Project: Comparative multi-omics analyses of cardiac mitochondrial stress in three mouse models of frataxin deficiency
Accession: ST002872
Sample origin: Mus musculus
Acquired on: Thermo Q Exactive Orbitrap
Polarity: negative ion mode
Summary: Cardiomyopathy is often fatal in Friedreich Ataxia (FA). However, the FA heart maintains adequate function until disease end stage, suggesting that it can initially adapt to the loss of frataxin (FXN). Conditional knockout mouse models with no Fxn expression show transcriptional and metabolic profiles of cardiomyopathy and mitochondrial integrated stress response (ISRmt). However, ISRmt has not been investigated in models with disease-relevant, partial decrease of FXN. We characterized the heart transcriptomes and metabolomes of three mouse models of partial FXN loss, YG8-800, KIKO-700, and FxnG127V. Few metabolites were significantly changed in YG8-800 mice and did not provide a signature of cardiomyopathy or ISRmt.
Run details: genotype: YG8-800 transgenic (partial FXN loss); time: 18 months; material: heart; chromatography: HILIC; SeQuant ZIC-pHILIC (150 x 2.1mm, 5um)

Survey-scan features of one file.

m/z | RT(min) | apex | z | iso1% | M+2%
205.071 | 11.94 | 2.9e4 | - | - | -
192.911 | 11.94 | 2.4e4 | - | - | -
266.088 | 11.94 | 2.3e4 | - | - | -
143.021 | 11.94 | 2.1e4 | - | - | -
281.249 | 11.94 | 1.9e4 | - | - | -
308.099 | 11.96 | 2.2e5 | 1 | 11 | -
382.101 | 11.96 | 1.4e5 | - | - | -
357.104 | 11.96 | 1.2e5 | - | - | -
540.053 | 11.96 | 5.3e4 | - | - | -
203.067 | 11.96 | 4.2e4 | - | - | -
356.994 | 11.96 | 3.8e4 | - | - | -
304.018 | 11.96 | 2.9e4 | - | - | -
97.041 | 11.96 | 2.2e4 | - | - | -
304.044 | 11.98 | 1.7e5 | - | - | -
351.070 | 11.98 | 1.1e5 | - | - | -
344.971 | 11.98 | 1.1e5 | - | - | -
335.012 | 11.98 | 7.9e4 | - | - | -
422.949 | 11.98 | 6.0e4 | - | - | -
182.046 | 11.98 | 6.0e4 | - | - | -
404.938 | 11.98 | 5.6e4 | - | - | -
282.999 | 11.98 | 5.5e4 | - | - | -
274.991 | 11.98 | 4.1e4 | - | - | -
327.960 | 11.98 | 4.1e4 | - | - | -
264.041 | 11.98 | 3.1e4 | - | - | -
112.955 | 11.98 | 2.9e4 | - | - | -
238.039 | 11.98 | 2.1e4 | - | - | -
219.051 | 11.98 | 2.0e4 | - | - | -
212.962 | 12.00 | 2.5e5 | - | - | -
445.052 | 12.00 | 2.1e5 | - | - | -
222.015 | 12.00 | 1.2e5 | - | - | -
71.014 | 12.00 | 9.6e4 | - | - | -
480.112 | 12.00 | 9.5e4 | - | - | -
260.089 | 12.00 | 8.6e4 | - | - | -
318.059 | 12.00 | 6.9e4 | - | - | -
249.983 | 12.00 | 4.6e4 | - | - | -
230.973 | 12.00 | 3.5e4 | - | - | -
274.104 | 12.00 | 3.2e4 | - | - | -
303.013 | 12.00 | 2.8e4 | - | - | -
250.988 | 12.00 | 2.7e4 | - | - | -
478.090 | 12.02 | 2.1e5 | 1 | 17 | -
258.038 | 12.02 | 1.9e5 | - | - | -
334.007 | 12.02 | 1.6e5 | - | - | -
296.021 | 12.02 | 7.6e4 | - | - | -
281.045 | 12.02 | 7.6e4 | - | - | -
300.049 | 12.02 | 6.5e4 | - | - | -
317.027 | 12.02 | 5.8e4 | - | - | -
127.004 | 12.02 | 5.7e4 | - | - | -
554.113 | 12.02 | 5.6e4 | - | - | -
614.124 | 12.02 | 5.3e4 | - | - | -
432.102 | 12.02 | 5.2e4 | - | - | -
376.065 | 12.02 | 4.2e4 | - | - | -
386.984 | 12.02 | 4.2e4 | - | - | -
281.031 | 12.02 | 3.7e4 | - | - | -
228.965 | 12.02 | 3.3e4 | - | - | -
342.966 | 12.02 | 3.0e4 | - | - | -
525.061 | 12.02 | 2.2e4 | - | - | -
518.069 | 12.04 | 1.1e5 | - | - | -
372.070 | 12.04 | 1.1e5 | - | - | -
506.021 | 12.04 | 1.1e5 | - | - | -
558.997 | 12.04 | 7.2e4 | - | - | -
348.909 | 12.04 | 6.8e4 | - | - | -
486.043 | 12.04 | 5.2e4 | - | - | -
267.990 | 12.04 | 5.1e4 | - | - | -
480.964 | 12.04 | 4.4e4 | - | - | -
333.023 | 12.04 | 4.1e4 | - | - | -
528.003 | 12.04 | 3.7e4 | - | - | -
307.044 | 12.04 | 3.6e4 | - | - | -
351.033 | 12.04 | 3.2e4 | - | - | -
361.066 | 12.04 | 3.0e4 | - | - | -
380.976 | 12.04 | 2.9e4 | - | - | -
169.051 | 12.04 | 2.2e4 | - | - | -
409.138 | 12.04 | 2.1e4 | - | - | -
318.003 | 12.04 | 1.9e4 | - | - | -
468.032 | 12.06 | 9.3e4 | - | - | -
444.943 | 12.06 | 7.5e4 | - | - | -
371.019 | 12.06 | 6.8e4 | - | - | -
261.001 | 12.06 | 6.3e4 | - | - | -
430.052 | 12.06 | 4.9e4 | - | - | -
152.996 | 12.06 | 4.7e4 | - | - | -
177.004 | 12.06 | 4.5e4 | - | - | -
731.011 | 12.06 | 4.2e4 | - | - | -
316.020 | 12.06 | 3.5e4 | - | - | -
472.063 | 12.06 | 2.6e4 | - | - | -
274.980 | 12.06 | 2.5e4 | - | - | -
370.022 | 12.06 | 2.5e4 | - | - | -
523.019 | 12.06 | 2.3e4 | - | - | -
120.035 | 12.06 | 2.1e4 | - | - | -
329.004 | 12.06 | 2.0e4 | - | - | -
366.965 | 12.08 | 2.4e5 | - | - | -
538.979 | 12.08 | 2.3e5 | 1 | 16 | -
709.030 | 12.08 | 1.1e5 | - | - | -
390.044 | 12.08 | 9.5e4 | - | - | -
271.931 | 12.08 | 7.3e4 | - | - | -
351.006 | 12.08 | 7.0e4 | - | - | -
420.998 | 12.08 | 7.0e4 | - | - | -
150.991 | 12.08 | 6.7e4 | - | - | -
127.004 | 12.08 | 6.5e4 | - | - | -
349.018 | 12.08 | 5.1e4 | - | - | -
85.757 | 12.08 | 4.6e4 | - | - | -
157.014 | 12.08 | 4.6e4 | - | - | -
401.015 | 12.08 | 4.1e4 | - | - | -
268.937 | 12.08 | 3.9e4 | - | - | -
678.035 | 12.08 | 3.3e4 | - | - | -
387.014 | 12.08 | 3.2e4 | - | - | -
149.988 | 12.08 | 3.1e4 | - | - | -
129.092 | 12.08 | 2.7e4 | - | - | -
389.030 | 12.08 | 2.5e4 | - | - | -
311.021 | 12.08 | 2.5e4 | - | - | -
122.025 | 12.10 | 1.9e5 | - | - | -
310.994 | 12.10 | 1.3e5 | - | - | -
326.988 | 12.10 | 1.2e5 | - | - | -
379.028 | 12.10 | 7.2e4 | - | - | -
268.974 | 12.10 | 5.7e4 | - | - | -
234.002 | 12.10 | 3.2e4 | - | - | -
263.035 | 12.10 | 3.0e4 | - | - | -
149.061 | 12.10 | 2.8e4 | - | - | -
352.010 | 12.10 | 2.8e4 | - | - | -
125.900 | 12.10 | 2.6e4 | - | - | -
426.932 | 12.10 | 2.5e4 | - | - | -
135.020 | 12.10 | 2.4e4 | - | - | -
125.044 | 12.10 | 2.2e4 | - | - | -
182.009 | 12.10 | 2.1e4 | - | - | -
620.126 | 12.13 | 1.0e5 | - | - | -
268.983 | 12.13 | 1.0e5 | - | - | -
185.082 | 12.13 | 4.2e4 | - | - | -
319.043 | 12.13 | 2.6e4 | - | - | -
111.045 | 12.13 | 2.1e4 | - | - | -
170.999 | 12.15 | 2.5e5 | - | - | -
415.041 | 12.15 | 1.8e5 | - | - | -
417.091 | 12.15 | 9.3e4 | - | - | -
404.991 | 12.15 | 8.8e4 | - | - | -
529.117 | 12.15 | 6.4e4 | - | - | -
138.980 | 12.15 | 6.1e4 | - | - | -
554.055 | 12.15 | 5.7e4 | - | - | -
250.973 | 12.15 | 5.5e4 | - | - | -
382.094 | 12.15 | 4.2e4 | - | - | -
730.077 | 12.15 | 3.3e4 | - | - | -
163.004 | 12.15 | 2.4e4 | - | - | -
152.072 | 12.15 | 2.3e4 | - | - | -
245.078 | 12.17 | 5.9e4 | - | - | -
576.037 | 12.17 | 4.1e4 | - | - | -
189.031 | 12.17 | 2.9e4 | - | - | -
256.236 | 12.17 | 2.5e4 | - | - | -
100.988 | 12.17 | 2.1e4 | - | - | -
382.042 | 12.19 | 2.3e5 | - | - | -
154.975 | 12.19 | 1.2e5 | - | - | -
404.024 | 12.19 | 7.4e4 | - | - | -
620.018 | 12.19 | 4.5e4 | - | - | -
354.027 | 12.19 | 4.5e4 | - | - | -
175.038 | 12.19 | 4.1e4 | - | - | -
171.030 | 12.19 | 3.1e4 | - | - | -
177.032 | 12.19 | 2.9e4 | - | - | -
580.046 | 12.19 | 2.8e4 | - | - | -
109.000 | 12.19 | 2.4e4 | - | - | -
182.013 | 12.21 | 2.5e5 | - | - | -
171.041 | 12.21 | 5.0e4 | - | - | -
325.014 | 12.21 | 4.0e4 | - | - | -
337.055 | 12.21 | 3.2e4 | - | - | -
331.007 | 12.21 | 3.0e4 | - | - | -
195.051 | 12.21 | 2.5e4 | - | - | -
211.001 | 12.21 | 2.1e4 | - | - | -
218.030 | 12.23 | 2.9e5 | 1 | 9 | -
366.067 | 12.23 | 1.1e5 | - | - | -
313.044 | 12.23 | 6.5e4 | - | - | -
384.078 | 12.23 | 6.0e4 | - | - | -
168.030 | 12.23 | 4.6e4 | - | - | -
390.982 | 12.23 | 3.7e4 | - | - | -
270.029 | 12.23 | 2.7e4 | - | - | -
149.989 | 12.23 | 2.4e4 | - | - | -
97.041 | 12.23 | 2.1e4 | - | - | -
168.067 | 12.23 | 2.1e4 | - | - | -
598.036 | 12.25 | 1.3e5 | 1 | 17 | -
443.046 | 12.25 | 7.6e4 | - | - | -
347.002 | 12.25 | 5.4e4 | - | - | -
427.052 | 12.25 | 5.0e4 | - | - | -
409.043 | 12.25 | 4.8e4 | - | - | -
210.017 | 12.25 | 4.8e4 | - | - | -
351.047 | 12.25 | 3.3e4 | - | - | -
498.077 | 12.25 | 3.0e4 | - | - | -
91.029 | 12.25 | 2.7e4 | - | - | -
148.015 | 12.25 | 2.6e4 | - | - | -
155.010 | 12.25 | 2.4e4 | - | - | -
154.026 | 12.25 | 2.2e4 | - | - | -
681.021 | 12.25 | 2.2e4 | - | - | -
163.015 | 12.25 | 2.2e4 | - | - | -
204.999 | 12.25 | 2.0e4 | - | - | -
659.040 | 12.27 | 1.8e5 | 1 | 19 | -
120.981 | 12.27 | 1.7e5 | - | - | -
848.094 | 12.27 | 1.3e5 | - | - | -
534.064 | 12.27 | 8.7e4 | - | - | -
116.983 | 12.27 | 7.8e4 | - | - | -
514.068 | 12.27 | 6.8e4 | - | - | -
632.100 | 12.27 | 6.4e4 | - | - | -
870.075 | 12.27 | 6.2e4 | - | - | -
191.010 | 12.27 | 4.6e4 | - | - | -
429.050 | 12.27 | 4.2e4 | - | - | -
475.046 | 12.27 | 3.1e4 | - | - | -
289.995 | 12.27 | 2.7e4 | - | - | -
401.005 | 12.27 | 2.4e4 | - | - | -
255.075 | 12.29 | 1.9e5 | - | - | -
352.082 | 12.29 | 5.7e4 | - | - | -
647.064 | 12.29 | 5.4e4 | - | - | -
190.966 | 12.29 | 5.0e4 | - | - | -
422.954 | 12.29 | 4.7e4 | - | - | -
505.002 | 12.29 | 4.3e4 | - | - | -
88.012 | 12.29 | 3.1e4 | - | - | -
115.051 | 12.29 | 3.0e4 | - | - | -
264.018 | 12.29 | 2.8e4 | - | - | -
185.118 | 12.29 | 2.2e4 | - | - | -
201.113 | 12.29 | 2.1e4 | - | - | -
130.062 | 12.31 | 1.2e5 | - | - | -
211.026 | 12.31 | 8.6e4 | - | - | -
202.026 | 12.31 | 5.0e4 | - | - | -
567.063 | 12.31 | 4.9e4 | - | - | -
191.028 | 12.31 | 4.1e4 | - | - | -
70.787 | 12.31 | 3.8e4 | - | - | -
470.037 | 12.31 | 3.4e4 | - | - | -
329.124 | 12.31 | 3.0e4 | - | - | -
619.047 | 12.31 | 2.5e4 | - | - | -
112.988 | 12.31 | 2.4e4 | - | - | -
750.057 | 12.33 | 1.8e5 | 1 | 27 | -
533.066 | 12.33 | 1.6e5 | - | - | -
127.999 | 12.33 | 1.5e5 | - | - | -
730.062 | 12.33 | 6.1e4 | - | - | -
152.010 | 12.33 | 5.3e4 | - | - | -
217.003 | 12.33 | 4.5e4 | - | - | -
138.031 | 12.33 | 3.7e4 | - | - | -
151.514 | 12.33 | 3.7e4 | - | - | -
421.039 | 12.33 | 3.2e4 | - | - | -
113.061 | 12.33 | 3.1e4 | - | - | -
622.060 | 12.33 | 2.4e4 | - | - | -
165.040 | 12.35 | 2.9e5 | - | - | -
504.000 | 12.35 | 2.3e5 | - | - | -
85.029 | 12.35 | 2.1e5 | - | - | -
122.025 | 12.35 | 2.0e5 | - | - | -
78.957 | 12.35 | 1.6e5 | - | - | -
106.508 | 12.35 | 1.2e5 | - | - | -
158.925 | 12.35 | 6.8e4 | - | - | -
141.019 | 12.35 | 6.4e4 | - | - | -
83.014 | 12.35 | 6.0e4 | - | - | -
168.990 | 12.35 | 5.4e4 | - | - | -
437.006 | 12.35 | 5.1e4 | 2 | 45 | -
370.055 | 12.35 | 4.5e4 | - | - | -
177.048 | 12.35 | 3.2e4 | - | - | -
119.031 | 12.35 | 2.9e4 | - | - | -
131.091 | 12.35 | 2.2e4 | - | - | -
94.786 | 12.35 | 2.2e4 | - | - | -
508.011 | 12.37 | 2.6e5 | 1 | 26 | 17
613.140 | 12.37 | 2.0e5 | 1 | 29 | -
453.065 | 12.37 | 1.7e5 | 1 | 21 | -
157.050 | 12.37 | 1.3e5 | - | - | -
325.035 | 12.37 | 7.4e4 | - | - | -
387.118 | 12.37 | 7.3e4 | - | - | -
203.023 | 12.37 | 6.4e4 | - | - | -
94.787 | 12.37 | 4.6e4 | - | - | -
118.918 | 12.37 | 3.7e4 | - | - | -
365.012 | 12.37 | 3.3e4 | - | - | -
490.050 | 12.37 | 2.8e4 | - | - | -
309.040 | 12.37 | 2.0e4 | - | - | -
670.057 | 12.39 | 1.4e5 | 1 | 17 | -
361.018 | 12.39 | 6.8e4 | - | - | -
508.061 | 12.39 | 5.4e4 | - | - | -
191.011 | 12.39 | 4.8e4 | - | - | -
130.998 | 12.39 | 3.6e4 | - | - | -
180.034 | 12.39 | 3.2e4 | - | - | -
241.217 | 12.39 | 2.7e4 | - | - | -
333.059 | 12.41 | 2.5e5 | 1 | 11 | -
252.018 | 12.41 | 1.8e5 | - | - | -
127.004 | 12.41 | 7.6e4 | - | - | -
666.064 | 12.41 | 4.8e4 | - | - | -
209.020 | 12.41 | 2.1e4 | - | - | -
875.033 | 12.43 | 2.0e5 | 1 | 26 | -
253.050 | 12.43 | 1.5e5 | - | - | -
441.033 | 12.43 | 5.7e4 | - | - | -
442.017 | 12.43 | 5.1e4 | - | - | -
137.003 | 12.43 | 3.7e4 | - | - | -
177.048 | 12.43 | 3.0e4 | - | - | -
637.109 | 12.43 | 2.6e4 | - | - | -
72.009 | 12.43 | 2.4e4 | - | - | -
79.956 | 12.43 | 2.4e4 | - | - | -
173.129 | 12.43 | 2.3e4 | - | - | -
872.082 | 12.45 | 7.1e4 | - | - | -
108.045 | 12.45 | 4.1e4 | - | - | -
897.014 | 12.45 | 3.4e4 | - | - | -
463.977 | 12.45 | 2.9e4 | - | - | -
192.103 | 12.45 | 2.3e4 | - | - | -
145.087 | 12.45 | 2.2e4 | - | - | -
302.533 | 12.48 | 2.8e5 | - | - | -
203.104 | 12.48 | 2.8e5 | 1 | 10 | -
356.579 | 12.48 | 9.5e4 | - | - | -
628.056 | 12.48 | 6.1e4 | - | - | -
468.058 | 12.48 | 6.0e4 | - | - | -
159.066 | 12.48 | 5.4e4 | - | - | -
186.041 | 12.48 | 5.1e4 | - | - | -
467.034 | 12.48 | 4.9e4 | - | - | -
530.009 | 12.48 | 4.6e4 | - | - | -
294.993 | 12.48 | 4.5e4 | - | - | -
313.004 | 12.48 | 4.3e4 | - | - | -
119.030 | 12.48 | 3.4e4 | - | - | -
714.165 | 12.48 | 3.2e4 | - | - | -
549.052 | 12.48 | 3.1e4 | - | - | -
134.036 | 12.48 | 3.0e4 | - | - | -
211.035 | 12.48 | 2.9e4 | - | - | -
390.981 | 12.48 | 2.6e4 | - | - | -
134.895 | 12.48 | 2.0e4 | - | - | -
159.030 | 12.50 | 6.2e4 | - | - | -
169.087 | 12.50 | 3.5e4 | - | - | -
973.010 | 12.50 | 3.1e4 | - | - | -
185.045 | 12.50 | 2.3e4 | - | - | -
114.003 | 12.50 | 2.1e4 | - | - | -
416.050 | 12.52 | 2.5e5 | 1 | 16 | -
545.981 | 12.52 | 2.1e5 | - | - | -
434.061 | 12.52 | 1.5e5 | - | - | -
330.953 | 12.52 | 4.5e4 | - | - | -
610.165 | 12.52 | 4.4e4 | - | - | -
565.954 | 12.52 | 3.8e4 | - | - | -
150.001 | 12.52 | 3.7e4 | - | - | -
451.049 | 12.52 | 3.5e4 | - | - | -
651.053 | 12.52 | 3.4e4 | - | - | -
143.021 | 12.52 | 2.7e4 | - | - | -
121.041 | 12.52 | 2.3e4 | - | - | -
193.035 | 12.52 | 2.3e4 | - | - | -
253.217 | 12.52 | 2.1e4 | - | - | -
396.037 | 12.54 | 1.3e5 | - | - | -
381.967 | 12.54 | 6.4e4 | - | - | -
774.069 | 12.54 | 5.4e4 | - | - | -
293.176 | 12.54 | 2.1e4 | - | - | -
449.054 | 12.56 | 2.1e5 | - | - | -
189.052 | 12.56 | 1.7e5 | - | - | -
643.958 | 12.56 | 1.6e5 | - | - | -
432.045 | 12.56 | 1.1e5 | - | - | -
484.053 | 12.56 | 7.4e4 | - | - | -
380.006 | 12.56 | 4.7e4 | - | - | -
290.034 | 12.56 | 4.6e4 | - | - | -
341.004 | 12.56 | 3.8e4 | - | - | -
336.887 | 12.56 | 2.7e4 | - | - | -
485.102 | 12.56 | 2.7e4 | - | - | -
245.012 | 12.58 | 1.1e5 | - | - | -
79.957 | 12.58 | 6.6e4 | - | - | -
741.934 | 12.58 | 6.2e4 | - | - | -
444.033 | 12.58 | 4.2e4 | - | - | -
421.005 | 12.58 | 3.9e4 | - | - | -
164.072 | 12.58 | 3.7e4 | - | - | -
135.020 | 12.58 | 2.2e4 | - | - | -
121.004 | 12.58 | 1.9e4 | - | - | -
445.017 | 12.60 | 2.3e5 | 1 | 15 | -
621.976 | 12.60 | 2.1e5 | - | - | -
229.012 | 12.60 | 1.6e5 | - | - | -
117.014 | 12.60 | 9.9e4 | - | - | -
326.989 | 12.60 | 9.5e4 | - | - | -
138.980 | 12.60 | 8.7e4 | - | - | -
719.952 | 12.60 | 8.4e4 | - | - | -
402.995 | 12.60 | 6.9e4 | - | - | -
396.001 | 12.60 | 6.5e4 | - | - | -
542.993 | 12.60 | 5.2e4 | - | - | -
223.932 | 12.60 | 3.8e4 | - | - | -
147.036 | 12.60 | 3.6e4 | - | - | -
366.960 | 12.60 | 3.6e4 | - | - | -
686.051 | 12.60 | 2.8e4 | - | - | -
117.016 | 12.62 | 2.3e5 | - | - | -
298.069 | 12.62 | 2.0e5 | - | - | -
234.941 | 12.62 | 1.3e5 | - | - | -
268.983 | 12.62 | 1.3e5 | - | - | -
218.946 | 12.62 | 1.0e5 | - | - | -
236.957 | 12.62 | 8.8e4 | - | - | -
396.046 | 12.62 | 4.6e4 | - | - | -
150.001 | 12.62 | 3.9e4 | - | - | -
177.032 | 12.62 | 3.4e4 | - | - | -
743.899 | 12.62 | 3.3e4 | - | - | -
250.145 | 12.62 | 2.6e4 | - | - | -
420.021 | 12.64 | 1.0e5 | - | - | -
194.958 | 12.64 | 9.0e4 | - | - | -
136.964 | 12.64 | 8.2e4 | - | - | -
176.927 | 12.64 | 6.8e4 | - | - | -
199.170 | 12.64 | 5.2e4 | - | - | -
194.932 | 12.64 | 4.0e4 | - | - | -
237.988 | 12.64 | 4.0e4 | - | - | -
291.027 | 12.64 | 3.7e4 | - | - | -
274.913 | 12.64 | 3.5e4 | - | - | -
292.946 | 12.64 | 3.3e4 | - | - | -
238.981 | 12.64 | 2.9e4 | - | - | -
236.978 | 12.64 | 2.6e4 | - | - | -
245.007 | 12.66 | 2.1e5 | - | - | -
586.854 | 12.66 | 1.9e5 | - | - | -
308.057 | 12.66 | 7.3e4 | - | - | -
134.943 | 12.66 | 6.9e4 | - | - | -
198.959 | 12.66 | 4.6e4 | - | - | -
151.999 | 12.66 | 3.8e4 | - | - | -
371.015 | 12.66 | 3.6e4 | - | - | -
397.889 | 12.66 | 3.4e4 | - | - | -
804.789 | 12.66 | 2.7e4 | - | - | -
116.043 | 12.66 | 2.4e4 | - | - | -
72.009 | 12.66 | 2.4e4 | - | - | -
156.991 | 12.68 | 2.4e5 | - | - | -
178.940 | 12.68 | 1.7e5 | - | - | -
398.886 | 12.68 | 1.5e5 | - | - | -
158.925 | 12.68 | 1.5e5 | - | - | -
684.831 | 12.68 | 8.6e4 | - | - | -
478.921 | 12.68 | 8.1e4 | - | - | -
496.863 | 12.68 | 6.7e4 | - | - | -
